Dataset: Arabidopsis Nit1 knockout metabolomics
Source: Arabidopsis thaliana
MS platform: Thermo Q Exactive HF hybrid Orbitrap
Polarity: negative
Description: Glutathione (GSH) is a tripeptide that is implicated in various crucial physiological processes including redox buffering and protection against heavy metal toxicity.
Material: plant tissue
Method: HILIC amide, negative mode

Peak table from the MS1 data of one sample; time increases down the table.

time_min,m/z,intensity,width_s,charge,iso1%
1.89,112.9869,2.1e5,17,-,-
1.90,61.9870,3.8e6,1,-,-
1.90,376.0665,4.2e5,3,1,11
1.90,114.9848,3.8e5,2,-,-
1.91,361.0557,1.3e6,3,1,13
1.91,183.0059,8.8e5,3,1,6
1.91,195.0330,6.3e5,4,1,6
1.91,129.0182,2.5e6,4,1,6
1.91,325.0788,1.9e6,3,1,12
1.91,147.0289,1.4e6,4,1,5
1.91,132.8668,1.1e6,5,-,-
1.91,134.8640,7.7e5,8,-,-
1.91,309.1195,4.6e5,4,1,14
1.91,74.9897,2.6e5,3,-,-
1.91,437.9882,2.1e5,10,-,-
1.92,146.9649,1.2e6,1,-,-
1.92,187.8604,8.9e5,3,-,-
1.92,147.0475,6.0e5,3,1,7
1.92,189.8575,5.0e5,3,-,-
1.94,214.8796,2.1e6,5,1,3
1.94,403.0854,1.1e6,4,1,16
1.94,132.8668,1.1e6,5,-,-
1.94,168.8862,2.7e5,5,-,-
1.96,193.0348,3.2e6,7,1,8
1.96,256.0134,2.5e5,4,-,-
1.98,134.8936,3.7e5,11,-,-
1.98,294.0470,3.3e5,5,-,-
1.98,364.1154,1.5e6,4,1,14
1.98,236.0047,1.2e6,15,-,-
1.98,100.9324,1.1e6,5,-,-
1.98,301.1196,6.7e5,5,-,-
1.98,383.0736,5.4e5,3,1,10
1.98,430.0629,5.2e5,7,1,15
1.98,367.0785,5.2e5,8,1,26
1.98,165.0185,4.4e5,14,-,-
1.98,248.9218,4.0e5,8,-,-
1.98,324.0574,3.7e5,5,-,-
1.98,221.8744,3.0e5,7,-,-
1.98,371.0592,2.9e5,3,-,-
1.98,853.2616,2.7e5,8,-,-
1.98,402.0713,2.3e5,6,-,-
1.99,444.0784,6.8e5,6,1,17
2.00,461.0880,2.3e5,4,-,-
2.01,852.2588,7.7e5,6,-,-
2.01,385.0749,6.7e5,6,-,-
2.01,144.9224,3.3e5,14,-,-
2.03,463.1462,1.8e6,5,1,22
2.03,442.0929,1.2e6,9,1,24
2.03,482.1417,5.5e5,5,-,-
2.03,327.0141,3.0e5,6,-,-
2.03,210.0251,2.2e6,9,-,-
2.03,101.0232,7.8e5,5,-,-
2.03,165.0396,5.6e5,4,-,-
2.03,119.0338,2.3e5,2,-,-
2.04,63.9912,3.0e6,3,-,-
2.04,145.0496,5.0e5,3,-,-
2.04,242.8996,3.0e5,8,-,-
2.06,481.1396,2.0e6,5,-,-
2.06,431.0772,3.0e5,5,-,-
2.07,63.9912,3.6e6,2,-,-
2.07,432.1877,1.8e6,6,-,-
2.07,360.0942,3.2e5,4,-,-
2.07,155.8732,3.0e5,13,-,-
2.07,362.0732,2.4e5,2,-,-
2.08,151.0061,3.6e5,3,-,-
2.10,87.0074,1.0e6,2,-,-
2.10,369.0942,3.4e5,5,-,-
2.11,265.9122,1.1e6,3,-,-
2.11,415.0996,8.7e5,4,-,-
2.11,374.0585,8.2e5,4,-,-
2.11,408.1514,8.2e5,4,-,-
2.11,448.1102,6.8e5,4,-,-
2.11,254.0154,5.1e5,14,-,-
2.11,367.0783,4.5e5,4,-,-
2.11,282.9022,4.5e5,5,-,-
2.11,433.1912,4.2e5,5,-,-
2.11,350.0366,3.5e5,3,-,-
2.11,242.8991,3.4e5,2,-,-
2.11,149.9122,2.3e5,8,-,-
2.12,430.1720,1.1e6,3,-,-
2.12,239.0923,5.1e5,3,-,-
2.12,286.8967,3.7e5,3,-,-
2.12,389.0695,3.2e5,2,-,-
2.12,310.0419,2.8e5,2,-,-
2.12,259.0461,2.4e5,2,-,-
2.14,61.9789,3.4e6,3,-,-
2.14,322.0417,6.4e5,4,-,-
2.14,103.9190,3.5e5,4,-,-
2.17,61.3950,8.1e5,3,-,-
2.18,346.0780,8.2e5,5,-,-
2.18,110.9745,3.5e5,3,-,-
2.18,282.0104,3.4e5,4,-,-
2.19,147.0289,2.9e6,7,-,-
2.19,61.3958,9.1e5,10,-,-
2.19,431.1924,6.5e5,5,-,-
2.19,577.1568,3.7e5,2,-,-
2.19,460.1320,3.3e5,4,-,-
2.19,264.0192,3.1e5,2,-,-
2.19,133.0131,2.7e5,6,-,-
2.19,112.0457,2.5e5,2,-,-
2.20,126.0185,3.2e5,4,-,-
2.21,161.8837,1.4e6,4,-,-
2.21,99.0075,4.5e5,4,-,-
2.21,89.0231,3.8e5,4,-,-
2.22,248.8936,3.0e6,3,-,-
2.22,159.8859,2.9e6,3,-,-
2.22,383.0734,2.7e6,5,1,20
2.22,61.9840,2.5e6,5,-,-
2.22,188.9033,2.1e6,7,-,-
2.22,432.1875,1.9e6,5,-,-
2.22,61.9824,1.6e6,8,-,-
2.22,250.8917,1.3e6,4,-,-
2.22,640.1530,6.0e5,8,-,-
2.22,163.8812,5.2e5,3,-,-
2.22,359.0782,4.7e5,4,-,-
2.22,238.0395,3.6e5,3,-,-
2.22,148.0323,3.2e5,4,-,-
2.22,324.0571,3.2e5,6,-,-
2.22,182.8924,3.1e5,3,-,-
2.23,815.5008,2.6e5,3,-,-
2.26,87.0075,3.0e6,11,-,-
2.26,84.0078,2.2e6,11,-,-
2.26,461.0876,1.2e6,4,-,-
2.26,420.1515,1.1e6,4,-,-
2.26,254.0154,6.5e5,2,-,-
2.26,191.0190,5.4e5,4,-,-
2.26,164.9372,4.9e5,2,-,-
2.26,110.9745,3.4e5,2,-,-
2.26,101.0232,3.3e5,3,-,-
2.26,159.9183,3.3e5,16,-,-
2.27,446.1671,6.3e5,4,-,-
2.27,444.0789,4.5e5,7,-,-
2.28,448.1101,1.8e6,10,-,-
2.28,61.3974,1.2e6,4,-,-
2.28,403.0852,7.1e5,7,-,-
2.29,62.5855,1.0e6,5,-,-
2.29,62.3975,7.1e5,6,-,-
2.30,61.5810,7.1e5,5,-,-
2.32,396.1049,1.5e6,5,1,14
2.32,242.8990,4.5e5,3,-,-
2.34,388.0744,1.7e6,4,-,-
2.34,193.9100,4.0e5,2,-,-
2.36,162.9129,5.8e5,5,-,-
2.37,263.0158,3.1e6,13,-,-
2.37,415.0818,2.8e6,5,1,17
2.37,431.0769,1.2e6,5,-,-
2.37,182.0451,1.0e6,5,-,-
2.37,445.0926,7.8e5,6,-,-
2.37,349.0865,7.6e5,5,-,-
2.37,303.8867,4.3e5,4,-,-
2.37,424.1366,2.5e5,6,-,-
2.37,103.0205,2.2e5,6,-,-
2.37,446.1668,4.3e5,4,-,-
2.38,293.1666,4.6e5,3,-,-
2.41,406.0993,1.2e6,7,-,-
2.44,62.2499,6.5e5,7,-,-
2.46,480.1361,2.8e6,5,1,23
2.46,103.9190,9.6e5,6,-,-
2.46,193.9101,4.2e5,2,-,-
2.46,265.9122,1.1e6,9,-,-
2.46,115.9195,4.9e5,3,-,-
2.46,242.8993,4.7e5,3,-,-
2.47,239.9035,1.6e6,37,-,-
2.47,200.0195,1.1e6,5,-,-
2.47,116.9273,7.4e5,2,-,-
2.47,432.1876,6.9e5,3,-,-
2.47,282.9023,6.5e5,4,-,-
2.47,162.9129,5.9e5,9,-,-
2.47,62.3833,4.1e5,2,-,-
2.48,444.0784,8.4e5,5,-,-
2.49,61.7256,6.7e5,7,-,-
2.50,61.3986,1.0e6,2,-,-
2.50,247.8923,4.9e5,9,-,-
2.50,197.9057,4.0e5,8,-,-
2.52,241.9110,2.8e6,4,-,-
2.52,461.0877,2.1e6,6,1,13
2.52,269.9066,2.0e6,12,-,-
2.52,124.9829,2.0e6,12,-,-
2.52,173.0083,8.8e5,5,-,-
2.52,175.0240,7.1e5,2,-,-
2.52,164.9371,4.5e5,4,-,-
2.55,62.5862,1.7e6,5,-,-
2.55,283.0242,5.7e5,8,-,-
2.55,61.3953,1.7e6,5,-,-
2.55,382.0893,2.5e5,5,-,-
2.55,353.1607,2.5e5,4,-,-
2.55,62.3873,2.3e5,3,-,-
2.56,346.0782,4.6e5,5,-,-
2.57,431.0768,1.5e6,6,-,-
2.57,286.8968,6.8e5,9,-,-
2.58,444.0787,8.1e5,2,-,-
2.58,62.5878,1.6e6,2,-,-
2.59,195.0518,1.0e6,7,-,-
2.61,420.1519,2.4e5,4,-,-
2.61,173.9255,2.4e5,5,-,-
2.62,432.1874,5.7e5,3,-,-
2.62,110.9745,3.2e5,8,-,-
2.63,387.0871,9.3e5,3,-,-
2.67,62.3981,9.6e5,6,-,-
2.68,61.5804,1.0e6,2,-,-
